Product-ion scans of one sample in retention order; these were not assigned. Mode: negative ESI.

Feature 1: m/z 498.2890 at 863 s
498.289 100

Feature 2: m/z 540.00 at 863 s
540.000 100

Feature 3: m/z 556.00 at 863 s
556.000 100

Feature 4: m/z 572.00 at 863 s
572.000 100

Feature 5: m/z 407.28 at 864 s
407.280 100

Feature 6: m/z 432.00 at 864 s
432.000 100

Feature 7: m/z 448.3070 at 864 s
448.307 100

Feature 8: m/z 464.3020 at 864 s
74.025 6
464.302 100

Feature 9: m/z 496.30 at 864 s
496.300 100

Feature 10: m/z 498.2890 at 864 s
498.289 100

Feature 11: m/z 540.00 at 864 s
540.000 100

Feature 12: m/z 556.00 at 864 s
556.000 100

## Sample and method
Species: Mus musculus
Acquired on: Thermo TSQ Quantiva
Preparation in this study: Bile acids extracted in methanol with recovery spikes; bile, liver and intestine diluted and filtered. UHPLC gradient (33 min) on Thermo TSQ Quantiva, targeted quantification in Skyline against standard curves.
Genotype: liver-specific TCF7L2 DNA-binding domain deletion (Hep-TCF7L2 delta DBD)
Treatment: choline-deficient high-fat diet (CDAHFD) for 8 weeks
Material: Gallbladder
Method: bile acid analysis, targeted LC-MS
Project: The Spatial Transcriptional Activity of Hepatic TCF7L2 Regulates Zonated Metabolic Pathways that Contribute to Liver Fibrosis
